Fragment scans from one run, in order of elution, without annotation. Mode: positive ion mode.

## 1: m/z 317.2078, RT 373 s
(89.064 14)  (95.042 11)  (95.082 12)  (97.102 11)  (105.036 34)  (105.078 14)  (106.035 15)  (109.099 20)  (121.084 11)  (149.059 406)
(149.866 14)  (150.062 84)  (199.126 13)  (215.109 13)  (245.219 10)  (263.241 16)  (280.235 11)  (317.207 1000)

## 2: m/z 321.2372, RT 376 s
(85.104 83)  (124.076 63)  (160.991 49)  (177.112 47)  (179.190 87)  (183.098 49)  (187.131 54)  (191.177 48)  (193.169 55)  (193.196 75)
(257.141 48)  (263.230 122)  (273.136 82)  (281.239 71)  (301.210 52)  (303.241 101)  (319.227 716)  (321.236 1000)

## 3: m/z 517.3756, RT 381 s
(133.039 25)  (133.090 48)  (149.101 41)  (165.082 31)  (177.116 39)  (221.116 35)  (227.122 33)  (248.201 27)  (259.136 25)  (277.216 32)
(291.224 28)  (319.220 93)  (320.227 31)  (515.122 43)  (515.156 26)  (515.291 46)  (515.377 193)  (517.374 1000)

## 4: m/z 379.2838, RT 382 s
(108.088 517)  (122.996 329)  (163.116 362)  (175.118 362)  (177.127 416)  (195.120 631)  (196.067 309)  (207.067 396)  (207.171 436)  (213.052 309)
(255.118 504)  (298.255 302)  (304.110 316)  (361.195 342)  (363.323 369)  (364.296 517)  (373.020 309)  (377.264 1000)

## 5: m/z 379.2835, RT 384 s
(93.058 275)  (109.096 379)  (123.114 302)  (133.058 401)  (149.099 335)  (157.085 324)  (166.180 297)  (183.136 522)  (191.171 335)  (261.078 319)
(311.107 330)  (319.232 445)  (345.172 324)  (350.321 450)  (362.222 330)  (363.308 742)  (377.164 412)  (377.310 1000)

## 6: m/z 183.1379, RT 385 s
(93.071 92)  (95.090 105)  (96.054 50)  (97.097 77)  (113.057 218)  (113.963 80)  (139.110 74)  (159.967 64)  (165.095 117)  (181.087 70)
(183.135 1000)

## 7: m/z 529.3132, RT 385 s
(112.116 38)  (209.125 37)  (217.135 44)  (226.145 104)  (233.078 1000)  (234.074 75)  (283.178 42)  (295.229 48)  (319.220 272)  (320.230 42)
(407.207 39)  (508.392 256)  (509.405 157)  (526.415 140)  (527.294 53)  (527.318 60)  (527.366 51)  (527.416 109)

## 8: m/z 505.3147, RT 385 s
(85.098 349)  (94.071 290)  (133.091 1000)  (149.062 536)  (166.095 369)  (175.099 314)  (188.090 286)  (192.101 314)  (206.129 286)  (211.101 318)
(211.135 266)  (224.131 492)  (233.070 492)  (315.168 270)  (317.207 421)  (406.227 278)  (485.346 266)  (503.293 310)

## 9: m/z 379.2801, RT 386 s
(135.083 69)  (145.094 32)  (147.117 30)  (150.072 29)  (170.972 30)  (195.119 57)  (237.161 30)  (264.230 33)  (293.230 43)  (341.209 49)
(359.298 41)  (363.327 57)  (371.198 47)  (375.217 43)  (377.222 49)  (377.244 50)  (377.334 34)  (379.282 1000)

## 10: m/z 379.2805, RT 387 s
(125.095 40)  (128.110 36)  (137.138 41)  (163.076 35)  (195.114 34)  (227.131 29)  (249.156 36)  (270.048 30)  (337.161 43)  (360.305 30)
(367.815 36)  (376.239 42)  (377.143 29)  (377.221 54)  (377.252 47)  (377.284 46)  (377.313 43)  (379.284 1000)

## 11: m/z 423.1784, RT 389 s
(141.126 24)  (161.094 19)  (175.124 19)  (180.981 25)  (234.085 19)  (239.139 24)  (277.215 18)  (293.112 29)  (301.142 125)  (302.140 23)
(305.213 18)  (357.227 25)  (359.236 21)  (375.251 22)  (421.214 28)  (421.303 34)  (421.335 64)  (423.173 1000)

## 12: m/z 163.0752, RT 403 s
(105.035 1000)  (163.076 979)

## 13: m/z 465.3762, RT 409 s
(89.060 319)  (95.084 227)  (109.108 235)  (133.087 684)  (135.071 216)  (173.131 245)  (177.112 478)  (178.124 261)  (183.063 216)  (183.217 348)
(221.111 219)  (239.158 243)  (277.213 311)  (283.175 1000)  (284.182 388)  (295.224 272)  (446.373 208)  (463.302 216)

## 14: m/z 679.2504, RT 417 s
(195.098 45)  (233.072 25)  (251.121 20)  (337.106 446)  (338.108 131)  (365.134 1000)  (366.142 253)  (367.143 44)  (677.408 46)  (677.480 186)

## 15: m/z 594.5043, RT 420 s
(109.102 96)  (157.106 55)  (193.120 50)  (251.131 54)  (277.214 210)  (282.279 60)  (283.144 57)  (293.201 55)  (295.225 84)  (300.261 70)
(300.293 75)  (301.277 56)  (411.368 64)  (480.376 63)  (591.384 93)  (591.427 57)  (592.391 73)  (594.510 1000)

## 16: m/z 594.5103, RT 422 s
(170.119 75)  (171.115 127)  (177.104 64)  (200.202 67)  (265.256 127)  (277.218 198)  (279.244 108)  (281.140 70)  (296.229 98)  (300.290 252)
(336.227 72)  (337.099 63)  (365.125 69)  (591.334 94)  (591.437 66)  (592.337 81)  (592.395 90)  (594.509 1000)

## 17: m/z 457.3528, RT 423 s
(129.095 666)  (135.126 789)  (139.107 589)  (151.093 622)  (183.105 644)  (203.120 744)  (207.182 833)  (267.205 622)  (272.235 666)  (285.235 655)
(287.142 611)  (298.287 611)  (315.209 633)  (325.325 877)  (367.296 744)  (437.329 600)  (438.329 678)  (455.333 1000)

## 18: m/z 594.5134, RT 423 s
(123.042 53)  (175.096 77)  (189.084 72)  (207.133 69)  (229.188 54)  (235.159 72)  (265.236 68)  (277.215 140)  (278.225 58)  (279.231 153)
(281.130 119)  (295.228 115)  (300.289 113)  (316.133 57)  (335.144 61)  (337.102 127)  (591.394 74)  (594.507 1000)

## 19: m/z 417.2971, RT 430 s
(91.056 483)  (139.081 490)  (149.097 442)  (159.118 347)  (187.131 333)  (194.129 374)  (221.182 326)  (235.089 279)  (265.203 408)  (277.221 326)
(327.245 435)  (379.261 347)  (381.227 367)  (383.355 286)  (395.355 340)  (399.310 299)  (402.325 449)  (415.326 1000)

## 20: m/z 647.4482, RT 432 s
(195.095 92)  (209.122 58)  (221.118 51)  (247.131 136)  (251.125 49)  (275.211 43)  (281.134 294)  (317.207 61)  (318.209 75)  (319.212 81)
(330.197 51)  (335.215 53)  (337.029 53)  (337.106 1000)  (351.213 131)  (473.317 51)  (645.416 83)  (647.442 275)

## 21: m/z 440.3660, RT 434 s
(96.095 343)  (109.101 536)  (130.048 239)  (130.119 381)  (156.062 234)  (158.135 280)  (159.106 284)  (187.126 234)  (209.139 322)  (233.078 414)
(265.288 276)  (271.150 364)  (319.286 230)  (367.212 368)  (422.361 1000)  (423.334 331)  (423.368 239)  (440.368 833)

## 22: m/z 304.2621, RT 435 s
(89.020 983)  (113.127 966)  (122.073 898)  (139.000 847)  (145.070 1000)  (145.091 729)  (149.096 780)  (166.121 458)  (203.182 814)  (221.122 644)
(231.188 814)  (261.166 525)  (265.099 729)

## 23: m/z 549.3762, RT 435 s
(149.098 47)  (225.150 48)  (233.072 103)  (265.103 79)  (267.117 49)  (267.164 48)  (269.138 63)  (277.218 71)  (337.107 517)  (338.117 145)
(531.357 90)  (538.417 55)  (546.383 66)  (546.406 66)  (547.328 88)  (547.365 124)  (547.421 64)  (549.371 1000)

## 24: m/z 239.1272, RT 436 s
(83.081 212)  (86.097 180)  (105.038 253)  (117.085 138)  (123.109 91)  (139.071 183)  (151.138 52)  (163.075 1000)  (163.141 117)  (164.083 91)
(197.085 120)  (222.143 117)

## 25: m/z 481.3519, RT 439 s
(122.063 168)  (149.119 171)  (163.075 240)  (185.120 555)  (221.115 818)  (245.227 184)  (249.145 192)  (252.107 192)  (282.259 218)  (293.211 374)
(295.226 326)  (337.236 224)  (427.333 182)  (443.334 240)  (463.351 208)  (466.377 281)  (479.296 413)  (479.345 1000)

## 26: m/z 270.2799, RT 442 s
(88.076 37)  (97.094 72)  (107.067 31)  (123.112 53)  (157.116 42)  (163.151 47)  (166.913 36)  (209.129 46)  (211.116 36)  (211.209 42)
(237.195 47)  (251.206 33)  (253.204 32)  (270.279 1000)

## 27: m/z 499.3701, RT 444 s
(132.049 52)  (149.065 50)  (161.099 46)  (169.103 45)  (175.120 52)  (182.126 55)  (189.102 73)  (197.075 54)  (220.216 52)  (227.132 58)
(245.139 166)  (261.103 135)  (441.194 96)  (479.354 57)  (481.352 91)  (497.267 307)  (497.356 510)  (499.375 1000)

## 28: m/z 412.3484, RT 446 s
(93.069 442)  (123.120 458)  (135.123 508)  (159.103 717)  (164.132 483)  (191.109 650)  (209.078 500)  (231.208 467)  (233.172 450)  (235.130 500)
(259.154 633)  (265.246 1000)  (292.261 517)  (293.223 450)  (295.247 475)  (351.138 533)  (377.268 517)  (409.288 450)

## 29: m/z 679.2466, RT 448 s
(269.180 25)  (303.181 30)  (337.058 109)  (337.101 390)  (338.063 29)  (338.109 78)  (365.136 1000)  (366.085 33)  (366.141 156)  (367.153 69)
(367.245 36)  (371.308 25)  (505.333 42)  (641.393 27)  (676.433 34)  (677.411 36)  (677.460 91)  (677.521 60)

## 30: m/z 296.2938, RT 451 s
(99.080 32)  (100.071 39)  (112.119 35)  (121.104 51)  (123.119 34)  (127.112 42)  (128.100 42)  (140.109 45)  (149.173 38)  (151.145 59)
(173.127 38)  (183.130 48)  (198.189 56)  (277.171 38)  (277.213 163)  (278.218 41)  (279.215 85)  (296.292 1000)

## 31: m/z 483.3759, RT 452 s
(95.072 92)  (151.103 75)  (167.109 75)  (213.154 103)  (245.188 69)  (278.262 76)  (293.174 110)  (293.220 90)  (295.228 90)  (311.210 131)
(311.260 157)  (312.297 96)  (337.281 71)  (463.339 94)  (480.280 101)  (481.255 109)  (481.354 391)  (483.375 1000)

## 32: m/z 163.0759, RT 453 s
(105.032 1000)  (106.038 347)

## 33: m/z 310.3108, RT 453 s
(109.035 55)  (142.116 67)  (143.100 55)  (147.123 90)  (155.072 93)  (156.136 106)  (173.080 59)  (184.169 75)  (189.113 77)  (191.187 90)
(194.115 85)  (211.144 81)  (226.099 68)  (291.199 84)  (292.274 61)  (293.178 58)  (293.211 111)  (310.310 1000)

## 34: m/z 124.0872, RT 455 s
(123.041 192)  (124.048 148)  (124.088 1000)  (124.172 53)

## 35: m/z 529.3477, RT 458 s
(151.096 115)  (177.057 115)  (179.067 199)  (193.119 139)  (213.133 181)  (233.060 149)  (251.055 323)  (252.047 177)  (269.066 251)  (279.082 117)
(299.257 118)  (325.097 141)  (325.137 178)  (381.191 239)  (431.282 139)  (443.273 551)  (527.396 208)  (529.350 1000)

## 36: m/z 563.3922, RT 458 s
(124.049 81)  (165.088 376)  (207.102 183)  (207.137 1000)  (208.131 80)  (249.150 161)  (251.127 311)  (264.144 81)  (265.141 100)  (267.153 260)
(298.141 497)  (353.166 92)  (365.135 80)  (547.392 84)  (560.406 138)  (561.135 91)  (561.331 99)  (561.372 119)

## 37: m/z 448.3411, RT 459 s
(93.024 43)  (133.067 42)  (139.109 43)  (143.079 59)  (170.189 49)  (174.135 40)  (175.115 44)  (240.136 45)  (273.227 80)  (277.184 58)
(283.257 43)  (302.219 43)  (343.279 46)  (390.161 41)  (429.376 52)  (446.247 116)  (446.363 69)  (448.338 1000)

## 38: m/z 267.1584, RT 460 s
(135.119 79)  (181.096 126)  (249.068 104)  (249.143 272)  (250.160 121)  (251.203 97)  (267.155 1000)

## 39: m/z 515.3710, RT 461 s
(149.102 81)  (151.123 96)  (164.078 83)  (212.137 110)  (213.119 130)  (231.130 101)  (237.126 82)  (263.090 83)  (283.270 101)  (311.177 106)
(312.226 81)  (388.298 101)  (456.321 116)  (458.331 95)  (512.342 95)  (513.327 299)  (513.358 407)  (515.377 1000)

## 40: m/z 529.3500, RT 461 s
(123.044 531)  (209.056 547)  (213.150 602)  (219.138 632)  (223.071 797)  (229.134 757)  (251.137 578)  (263.232 1000)  (293.218 648)  (317.179 562)
(317.208 765)  (321.280 852)  (381.189 672)  (443.273 664)  (513.389 757)  (526.470 797)  (527.362 617)  (527.401 852)

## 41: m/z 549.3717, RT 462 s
(95.086 67)  (193.161 74)  (247.235 72)  (253.178 73)  (269.178 165)  (270.169 68)  (293.247 92)  (307.183 67)  (309.282 299)  (337.074 68)
(337.283 130)  (433.264 77)  (529.503 215)  (546.441 126)  (547.362 208)  (547.411 117)  (547.510 204)  (549.368 1000)

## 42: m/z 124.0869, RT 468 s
(124.036 109)  (124.049 142)  (124.086 1000)

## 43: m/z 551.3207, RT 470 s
(167.019 48)  (211.090 46)  (212.101 52)  (221.150 44)  (247.236 47)  (251.201 46)  (265.261 54)  (270.246 52)  (283.269 54)  (338.095 68)
(449.247 61)  (477.243 46)  (516.483 52)  (530.519 47)  (548.411 44)  (549.259 48)  (549.380 335)  (551.315 1000)

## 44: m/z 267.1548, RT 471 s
(137.134 152)  (149.089 179)  (156.063 130)  (265.255 435)  (267.155 1000)

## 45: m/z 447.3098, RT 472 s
(132.058 88)  (135.104 81)  (152.149 66)  (161.139 62)  (162.135 66)  (231.038 63)  (231.134 90)  (298.227 62)  (302.222 67)  (303.181 135)
(303.231 1000)  (304.157 96)  (304.216 168)  (304.234 179)  (409.314 63)  (427.367 73)  (445.233 337)  (445.348 98)

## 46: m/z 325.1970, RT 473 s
(97.096 98)  (121.082 77)  (125.138 62)  (143.102 63)  (144.122 63)  (177.167 100)  (181.167 62)  (185.152 103)  (209.182 82)  (228.199 68)
(247.220 77)  (259.203 69)  (265.254 253)  (266.251 112)  (283.267 121)  (285.290 64)  (323.277 100)  (325.196 1000)

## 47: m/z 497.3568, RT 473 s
(173.120 70)  (175.117 72)  (185.080 74)  (213.153 75)  (259.092 89)  (261.104 180)  (263.236 70)  (311.074 67)  (381.231 184)  (381.275 332)
(382.283 138)  (439.313 259)  (440.310 80)  (477.349 68)  (495.336 371)  (495.385 94)  (495.437 78)  (497.356 1000)

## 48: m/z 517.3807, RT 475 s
(97.094 42)  (162.126 25)  (177.095 39)  (178.127 31)  (189.174 25)  (191.182 27)  (251.231 26)  (279.241 33)  (295.259 28)  (327.287 26)
(339.294 26)  (350.100 24)  (378.319 25)  (498.384 30)  (514.337 43)  (514.384 63)  (515.381 101)  (517.385 1000)

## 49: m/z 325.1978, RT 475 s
(85.105 62)  (95.062 57)  (99.024 63)  (125.099 73)  (141.165 61)  (143.108 110)  (149.134 68)  (153.105 59)  (157.122 71)  (163.154 63)
(172.140 57)  (191.187 73)  (195.171 92)  (199.172 75)  (265.229 58)  (265.258 106)  (268.252 56)  (325.200 1000)

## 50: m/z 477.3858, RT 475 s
(97.062 230)  (109.107 166)  (137.129 217)  (161.130 376)  (163.144 168)  (179.115 348)  (179.145 481)  (197.138 230)  (215.166 608)  (245.225 352)
(263.199 383)  (263.238 1000)  (264.220 177)  (264.248 203)  (267.150 184)  (475.287 232)  (475.339 484)  (475.397 158)

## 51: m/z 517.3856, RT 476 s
(141.088 71)  (191.151 84)  (213.112 88)  (227.152 68)  (230.149 100)  (232.123 81)  (233.085 166)  (237.056 87)  (245.130 83)  (271.142 76)
(297.228 71)  (299.173 77)  (327.295 72)  (374.283 77)  (475.295 72)  (515.323 158)  (515.385 296)  (517.380 1000)

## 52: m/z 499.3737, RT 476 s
(99.087 24)  (123.077 21)  (163.082 23)  (165.101 22)  (173.121 28)  (191.108 22)  (261.109 26)  (276.186 21)  (277.170 23)  (293.160 20)
(311.262 21)  (362.225 21)  (381.267 43)  (439.336 28)  (480.383 22)  (496.391 23)  (497.358 174)  (499.379 1000)

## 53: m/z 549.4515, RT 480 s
(93.072 424)  (121.106 247)  (125.097 247)  (189.106 241)  (195.138 497)  (213.139 287)  (221.121 677)  (237.218 515)  (249.143 265)  (277.215 875)
(278.213 293)  (279.214 268)  (295.193 342)  (295.225 1000)  (296.239 628)  (337.100 546)  (377.347 506)  (547.362 515)

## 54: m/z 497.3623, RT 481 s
(147.116 880)  (149.104 377)  (169.050 395)  (188.152 353)  (199.130 563)  (200.130 359)  (213.124 575)  (229.135 533)  (280.238 551)  (339.290 365)
(353.245 635)  (381.259 910)  (381.286 1000)  (382.285 557)  (395.258 425)  (439.310 964)  (494.322 377)  (495.366 377)

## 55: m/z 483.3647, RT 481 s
(139.075 46)  (189.112 52)  (211.133 61)  (229.143 1000)  (230.145 236)  (238.230 45)  (277.223 61)  (293.216 64)  (295.262 586)  (296.218 45)
(296.249 87)  (296.276 168)  (297.269 60)  (465.293 47)  (465.363 383)  (466.358 178)  (481.301 94)  (481.365 130)

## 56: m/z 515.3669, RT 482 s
(119.087 54)  (135.122 63)  (147.100 70)  (159.139 50)  (173.130 61)  (175.144 57)  (188.133 54)  (189.167 113)  (191.180 135)  (201.136 72)
(203.174 138)  (204.190 51)  (232.174 64)  (263.190 81)  (264.211 120)  (302.183 55)  (513.342 121)  (515.367 1000)

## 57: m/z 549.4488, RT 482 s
(93.072 347)  (179.143 350)  (189.114 524)  (235.131 244)  (237.219 271)  (277.208 594)  (295.229 1000)  (297.234 204)  (335.190 236)  (335.214 296)
(337.074 345)  (337.110 357)  (339.288 222)  (377.340 404)  (478.417 254)  (531.465 224)  (547.345 618)  (547.390 251)

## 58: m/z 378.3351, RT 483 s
(85.097 67)  (93.070 43)  (95.047 72)  (96.063 107)  (96.075 113)  (156.977 35)  (177.073 48)  (217.047 67)  (234.192 64)  (237.224 40)
(251.173 38)  (252.173 41)  (274.155 38)  (277.186 41)  (357.206 34)  (376.090 33)  (376.294 31)  (378.332 1000)

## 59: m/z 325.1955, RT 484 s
(88.079 733)  (121.099 533)  (125.086 478)  (142.128 567)  (153.133 533)  (159.096 656)  (163.149 778)  (167.134 489)  (199.167 533)  (247.250 678)
(265.238 1000)  (265.263 856)  (266.263 478)  (283.232 634)  (283.250 689)  (289.190 445)  (292.194 478)  (306.242 467)

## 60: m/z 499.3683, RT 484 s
(122.068 40)  (179.149 28)  (193.122 39)  (201.122 28)  (261.111 31)  (306.295 28)  (372.978 31)  (459.213 45)  (459.327 609)  (460.258 80)
(460.335 151)  (461.324 57)  (480.363 30)  (481.363 37)  (496.342 29)  (497.323 70)  (497.364 166)  (499.373 1000)

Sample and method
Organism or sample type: Homo sapiens
Mass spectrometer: maXis
Preparation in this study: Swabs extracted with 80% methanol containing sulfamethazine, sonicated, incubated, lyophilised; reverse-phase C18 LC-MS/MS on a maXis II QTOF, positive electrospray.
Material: skin swab
Method: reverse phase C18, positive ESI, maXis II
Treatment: decomposition of donor body outdoors
Extract: 80% methanol
Clinical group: deceased
Project: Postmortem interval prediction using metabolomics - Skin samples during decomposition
